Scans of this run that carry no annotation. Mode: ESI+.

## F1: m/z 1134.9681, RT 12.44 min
```text
369.3511,29%
429.3716,14%
687.5686,5%
1099.9407,12%
1117.9415,91%
1134.9669,100%
```

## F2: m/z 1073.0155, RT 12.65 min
```text
577.5161,7%
603.5317,1%
605.5475,2%
659.5931,1%
661.6108,7%
687.6259,4%
689.6409,10%
715.6560,1%
717.6747,1%
745.7020,2%
771.7197,2%
773.7341,14%
799.7504,11%
1055.9849,1%
1073.0151,100%
```

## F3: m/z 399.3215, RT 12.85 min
```text
88.1131,4%
173.0963,4%
180.9792,3%
256.9648,16%
274.9739,6%
296.2965,3%
299.1658,5%
338.9682,46%
339.1541,7%
356.9792,7%
381.3155,22%
382.3717,2%
399.3247,100%
```

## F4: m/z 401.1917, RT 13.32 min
```text
59.0632,2%
81.0702,1%
88.1132,14%
89.1173,3%
95.0842,1%
98.9766,1%
159.1184,2%
175.1105,1%
211.1463,1%
213.1660,1%
214.9553,1%
227.0610,1%
239.1838,1%
253.1959,1%
269.1028,1%
280.9343,3%
289.0690,7%
296.9613,5%
298.9894,1%
301.1375,1%
340.9150,2%
340.9782,1%
341.0948,4%
365.3204,3%
383.3313,10%
401.1927,100%
```

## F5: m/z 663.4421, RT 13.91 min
```text
102.1275,2%
273.1655,2%
369.3522,2%
439.2076,5%
495.2640,19%
551.3272,18%
562.4026,6%
576.4166,10%
603.2197,3%
603.2529,1%
607.3915,23%
663.4514,100%
```

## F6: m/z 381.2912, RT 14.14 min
```text
88.1136,70%
98.9754,6%
102.1281,97%
103.1333,52%
172.9442,15%
173.0984,17%
200.9720,6%
252.0505,9%
260.9599,100%
261.0335,9%
278.9670,53%
279.0937,25%
280.0966,82%
320.9490,59%
321.0116,31%
321.2069,15%
363.3163,11%
364.2925,14%
364.3155,37%
```

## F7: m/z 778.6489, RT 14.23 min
```text
221.0474,11%
237.0424,10%
473.3282,14%
491.3393,16%
725.6034,4%
743.6191,98%
761.6244,27%
778.6550,100%
```

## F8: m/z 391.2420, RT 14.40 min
```text
149.0236,100%
167.0339,14%
279.1591,7%
```

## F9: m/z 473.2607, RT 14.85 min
```text
59.0629,15%
413.2649,100%
414.2701,8%
473.2654,72%
```

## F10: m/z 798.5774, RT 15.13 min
```text
149.0237,18%
167.0344,6%
279.1594,10%
391.2842,100%
798.5853,19%
```

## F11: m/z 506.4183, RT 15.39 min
```text
88.1134,30%
102.1291,5%
116.1438,100%
506.4182,43%
```

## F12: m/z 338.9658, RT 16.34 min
```text
88.1139,4%
98.9760,69%
114.9606,12%
116.9843,4%
158.9970,100%
159.0334,20%
177.0063,42%
214.9532,5%
219.0181,46%
219.0521,51%
233.1554,10%
236.9300,4%
237.0282,10%
237.0538,10%
237.0745,7%
256.9648,23%
274.9703,7%
274.9812,10%
278.9009,9%
278.9525,17%
279.0473,14%
279.0688,17%
279.0840,7%
279.1102,8%
338.9680,48%
```

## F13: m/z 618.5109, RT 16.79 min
```text
88.1141,18%
102.1274,1%
102.1351,1%
146.8986,1%
222.7935,1%
227.1786,4%
228.2631,8%
228.2747,9%
367.2695,5%
369.3564,2%
413.2641,10%
455.3286,3%
455.3533,3%
469.3429,5%
500.2714,3%
515.1811,1%
515.1996,3%
531.4175,6%
533.1753,4%
558.2219,3%
577.3465,6%
583.3815,3%
583.4207,2%
601.2664,1%
601.3754,4%
616.5005,4%
618.5109,100%
```

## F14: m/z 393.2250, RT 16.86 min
```text
71.0879,5%
149.0234,100%
150.0267,84%
151.0287,56%
167.0347,12%
168.0366,13%
169.0387,8%
280.1631,7%
281.1650,10%
```

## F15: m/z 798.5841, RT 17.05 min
```text
149.0231,20%
167.0332,7%
279.1591,10%
391.2839,100%
798.5892,20%
```

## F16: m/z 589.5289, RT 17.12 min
```text
59.0631,81%
88.1108,9%
413.2599,36%
470.3534,53%
529.1737,51%
589.5212,100%
```

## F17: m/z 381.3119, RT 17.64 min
```text
60.0842,6%
88.1134,68%
102.1290,100%
103.1322,59%
132.9902,6%
172.9423,27%
173.0959,11%
200.9723,19%
214.9648,6%
214.9870,6%
216.9288,6%
216.9528,10%
218.9801,10%
232.9951,6%
252.0539,7%
260.9582,98%
261.0318,7%
262.9831,9%
278.9563,7%
278.9676,31%
279.0966,14%
280.0985,73%
320.9469,46%
320.9924,15%
321.0701,10%
321.1821,22%
321.2099,12%
364.2972,55%
```

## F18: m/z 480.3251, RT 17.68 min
```text
88.1134,100%
89.1169,34%
102.1289,5%
463.3829,10%
```

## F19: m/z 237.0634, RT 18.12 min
```text
98.9763,100%
116.9678,13%
116.9857,7%
158.9965,52%
159.0329,32%
177.0082,20%
177.0408,7%
195.0364,13%
219.0150,8%
219.0548,7%
219.0904,4%
```

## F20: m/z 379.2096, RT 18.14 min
```text
149.0234,10%
172.9438,13%
196.9449,7%
198.9276,5%
214.9550,100%
230.9889,9%
232.9648,19%
256.9656,21%
257.0053,10%
257.9747,4%
258.9437,7%
258.9625,14%
274.9750,7%
275.0099,17%
276.9712,10%
319.0036,7%
```

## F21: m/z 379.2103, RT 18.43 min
```text
149.0215,17%
154.9339,9%
172.9422,20%
196.9398,8%
198.9599,6%
214.9539,100%
232.9647,22%
256.9635,24%
257.0022,5%
258.9565,21%
274.9759,12%
275.0099,4%
275.0273,6%
276.9424,5%
276.9720,8%
318.9323,4%
319.0087,10%
379.2097,9%
```

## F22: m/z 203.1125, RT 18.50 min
```text
82.9988,59%
84.0038,5%
101.0087,100%
111.0007,6%
119.0191,31%
123.0835,5%
142.0721,6%
143.0171,16%
143.0558,65%
161.0262,5%
161.0343,20%
161.0643,32%
168.1075,4%
173.1075,4%
186.0573,14%
203.1132,34%
```

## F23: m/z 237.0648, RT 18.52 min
```text
98.9763,100%
116.9692,6%
116.9851,8%
117.0223,4%
158.9969,68%
159.0332,36%
177.0098,15%
177.0404,4%
195.0367,8%
219.0185,7%
219.0537,7%
219.0917,6%
```

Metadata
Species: Rattus norvegicus
Treatment: ad libitum feeding
Feeding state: Fed
Time: 52 weeks of diet
Genotype: low capacity runner
Method: reversed phase LC-QTOF
Material: plasma
Dataset: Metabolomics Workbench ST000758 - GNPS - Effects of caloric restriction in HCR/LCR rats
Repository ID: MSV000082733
